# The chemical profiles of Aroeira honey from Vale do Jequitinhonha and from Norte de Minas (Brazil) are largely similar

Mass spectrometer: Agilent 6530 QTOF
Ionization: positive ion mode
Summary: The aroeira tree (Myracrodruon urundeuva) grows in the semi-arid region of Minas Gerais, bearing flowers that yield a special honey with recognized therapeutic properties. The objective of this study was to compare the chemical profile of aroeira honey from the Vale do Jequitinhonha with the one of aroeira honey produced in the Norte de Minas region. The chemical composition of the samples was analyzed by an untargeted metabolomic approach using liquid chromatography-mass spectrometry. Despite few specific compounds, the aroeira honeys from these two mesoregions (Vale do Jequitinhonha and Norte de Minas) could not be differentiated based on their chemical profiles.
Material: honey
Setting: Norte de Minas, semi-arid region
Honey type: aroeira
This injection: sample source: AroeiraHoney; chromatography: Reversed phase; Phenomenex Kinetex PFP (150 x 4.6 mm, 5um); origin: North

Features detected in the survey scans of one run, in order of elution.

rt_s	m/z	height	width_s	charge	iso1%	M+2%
159	1117.331	3.0e3	5	2	112	-
159	1101.854	2.1e3	7	2	77	-
159	849.773	1.9e3	9	-	-	-
159	703.694	1.7e3	2	-	-	-
159	1063.266	1.7e3	7	-	-	-
159	1442.955	1.4e3	4	-	-	-
159	125.000	4.3e3	9	-	-	-
159	124.041	2.0e3	9	-	-	-
159	1198.359	1.7e3	6	2	109	-
159	696.212	1.7e3	9	-	-	-
160	218.102	4.4e3	3	-	-	-
160	946.274	3.8e3	4	2	59	-
160	282.110	3.6e3	6	-	-	-
160	1011.823	1.7e3	8	2	90	-
160	1279.385	1.4e3	6	-	-	-
160	124.076	1.2e3	10	-	-	-
160	394.172	4.8e3	5	1	26	-
160	172.097	3.7e3	4	-	-	-
160	867.241	3.4e3	8	-	-	-
160	188.092	3.3e3	12	-	-	-
160	1271.395	3.2e3	4	2	98	-
160	694.190	3.1e3	4	2	55	-
160	1352.423	2.8e3	3	2	96	-
160	358.148	2.3e3	4	-	-	-
160	338.147	1.9e3	5	-	-	-
160	1108.329	1.9e3	3	2	86	-
160	426.132	1.5e3	4	-	-	-
160	1433.450	1.4e3	2	2	99	-
160	540.227	1.2e3	4	-	-	-
161	1100.337	4.2e3	4	2	81	-
161	142.087	3.9e3	5	-	-	-
161	613.164	3.9e3	6	2	47	-
161	380.154	3.8e3	6	-	-	-
161	532.138	3.6e3	11	2	55	-
161	396.185	3.2e3	6	-	-	-
161	234.136	3.1e3	3	-	-	-
161	1027.301	3.0e3	4	2	75	-
161	356.146	3.0e3	8	-	-	-
161	316.116	2.9e3	4	-	-	-
161	597.187	2.7e3	6	2	86	-
161	336.127	2.6e3	3	-	-	-
161	205.083	2.3e3	4	-	-	-
161	930.296	2.3e3	5	2	73	-
161	290.124	2.3e3	4	-	-	-
161	775.217	2.2e3	5	-	-	-
161	323.145	2.2e3	3	-	-	-
161	256.128	2.1e3	3	-	-	-
161	306.119	1.7e3	3	-	-	-
161	425.107	1.7e3	5	-	-	-
161	305.138	1.6e3	3	-	-	-
161	842.257	1.6e3	3	-	-	-
161	298.109	1.4e3	8	-	-	-
161	364.159	1.4e3	3	-	-	-
161	121.028	1.3e3	4	-	-	-
161	687.718	1.2e3	10	-	-	-
161	513.122	4.4e3	5	-	-	-
161	376.162	3.4e3	3	-	-	-
161	176.092	3.4e3	3	-	-	-
161	659.199	3.1e3	4	-	-	-
161	1175.369	3.0e3	10	1	42	-
161	848.256	2.7e3	4	-	-	-
161	1181.366	2.4e3	4	2	90	-
161	549.094	2.3e3	14	-	-	-
161	184.096	2.3e3	8	-	-	-
161	678.213	2.2e3	4	-	-	-
161	306.157	2.0e3	3	-	-	-
161	492.195	2.0e3	3	-	-	-
161	511.128	1.9e3	3	-	-	-
161	217.125	1.7e3	5	-	-	-
161	1262.390	1.7e3	2	2	89	-
161	850.268	1.6e3	7	-	-	-
161	322.150	1.6e3	7	-	-	-
161	130.051	1.6e3	4	-	-	-
161	177.055	1.1e3	6	-	-	-
162	767.229	4.4e3	4	2	59	-
162	768.244	4.4e3	9	-	-	-
162	515.140	2.8e3	5	-	-	-
162	761.228	2.5e3	4	-	-	-
162	156.102	2.5e3	3	-	-	-
162	146.117	2.4e3	2	-	-	-
162	769.237	2.2e3	5	-	-	-
162	202.107	1.9e3	12	-	-	-
162	246.134	1.7e3	4	-	-	-
162	1015.298	1.5e3	4	-	-	-
162	332.143	1.4e3	8	-	-	-
162	525.653	1.4e3	8	-	-	-
162	759.239	1.3e3	2	-	-	-
162	688.206	1.3e3	6	-	-	-
162	264.109	1.2e3	9	-	-	-
162	516.161	4.4e3	8	2	61	-
162	264.077	3.9e3	7	-	-	-
162	261.031	2.8e3	10	-	-	-
162	196.097	2.2e3	3	-	-	-
162	185.041	2.2e3	4	-	-	-
162	245.055	2.0e3	11	-	-	-
162	293.171	2.0e3	3	-	-	-
162	526.147	1.6e3	7	-	-	-
162	451.613	1.6e3	5	-	-	-
162	146.054	1.6e3	23	-	-	-
162	721.142	1.4e3	4	-	-	-
162	116.105	1.4e3	3	-	-	-
162	279.002	1.3e3	4	-	-	-
163	495.132	3.9e3	5	1	24	-
163	428.119	3.1e3	7	2	44	-
163	307.013	3.0e3	22	-	-	-
163	901.229	2.6e3	8	-	-	-
163	103.063	2.5e3	4	-	-	-
163	245.051	2.3e3	7	-	-	-
163	723.200	1.8e3	13	-	-	-
163	657.071	1.7e3	11	-	-	-
163	154.087	1.6e3	5	-	-	-
163	286.093	1.5e3	6	-	-	-
163	116.045	1.5e3	8	-	-	-
163	252.144	1.4e3	4	-	-	-
163	548.148	1.3e3	7	-	-	-
163	523.134	1.3e3	2	-	-	-
163	625.123	1.1e3	9	-	-	-
163	147.044	1.1e3	4	-	-	-
163	397.044	4.8e3	11	-	-	-
163	369.030	2.6e3	21	-	-	-
163	331.061	2.4e3	29	-	-	-
163	289.002	2.1e3	20	-	-	-
163	265.051	1.7e3	6	-	-	-
163	283.037	1.7e3	3	-	-	-
163	292.103	1.5e3	5	-	-	-
164	614.181	4.2e3	6	1	32	-
164	155.022	3.9e3	11	-	-	-
164	707.219	3.6e3	10	-	-	-
164	263.061	3.6e3	24	-	-	-
164	203.098	2.9e3	7	-	-	-
164	353.594	2.7e3	11	-	-	-
164	275.070	2.3e3	6	-	-	-
164	387.040	2.2e3	10	-	-	-
164	821.162	1.4e3	18	-	-	-
164	336.096	1.4e3	4	-	-	-
164	105.110	1.3e3	5	-	-	-
164	725.194	1.3e3	10	-	-	-
164	384.081	1.2e3	8	-	-	-
165	593.103	4.1e3	16	1	28	28
165	247.040	3.5e3	34	-	-	-
165	380.125	3.3e3	3	-	-	-
165	146.023	3.2e3	28	-	-	-
165	305.084	2.5e3	7	-	-	-
165	755.155	2.0e3	10	-	-	-
165	345.103	1.9e3	8	-	-	-
165	309.126	1.7e3	24	-	-	-
165	159.026	1.5e3	3	-	-	-
165	337.166	1.5e3	6	-	-	-
165	309.011	1.4e3	18	-	-	-
165	393.098	1.3e3	7	-	-	-
165	371.084	1.2e3	2	-	-	-
165	451.128	3.9e3	6	-	-	-
165	198.969	3.2e3	33	-	-	-
165	321.051	2.1e3	19	-	-	-
165	442.182	1.7e3	14	-	-	-
165	235.011	1.6e3	7	-	-	-
165	403.037	1.4e3	28	-	-	-
165	101.023	1.4e3	12	-	-	-
165	531.153	1.4e3	4	-	-	-
165	369.206	1.2e3	6	-	-	-
166	533.154	4.3e3	9	-	-	-
166	563.141	4.0e3	15	-	-	-
166	561.150	2.9e3	19	-	-	-
166	337.022	2.7e3	14	-	-	-
166	161.028	2.6e3	11	-	-	-
166	557.153	2.2e3	5	-	-	-
166	247.080	2.0e3	13	-	-	-
166	622.173	1.9e3	6	-	-	-
166	355.106	1.8e3	5	-	-	-
166	295.010	1.7e3	6	-	-	-
166	176.967	1.5e3	14	-	-	-
166	274.087	1.4e3	5	-	-	-
166	450.128	1.4e3	7	-	-	-
166	201.042	1.2e3	5	-	-	-
166	323.008	1.9e3	15	-	-	-
166	382.143	1.9e3	9	-	-	-
166	348.097	1.8e3	5	-	-	-
166	103.039	1.8e3	15	-	-	-
166	431.050	1.5e3	4	-	-	-
166	480.186	1.1e3	8	-	-	-
166	231.086	1.1e3	22	-	-	-
167	368.112	2.6e3	19	-	-	-
167	129.055	1.7e3	4	-	-	-
167	235.064	1.6e3	3	-	-	-
167	167.023	2.5e3	6	-	-	-
167	234.147	2.4e3	11	-	-	-
167	156.956	1.1e3	9	-	-	-
168	122.097	2.6e3	5	-	-	-
168	166.084	2.5e3	10	-	-	-
168	205.031	2.2e3	19	-	-	-
168	132.102	2.0e3	12	-	-	-
168	337.164	1.8e3	10	-	-	-
168	289.569	1.7e3	6	-	-	-
168	369.092	1.6e3	8	-	-	-
168	204.979	1.6e3	12	-	-	-
168	116.013	1.2e3	8	-	-	-
168	182.997	3.9e3	25	-	-	-
168	106.066	2.9e3	4	-	-	-
168	641.099	2.7e3	12	-	-	-
168	176.032	1.6e3	3	-	-	-
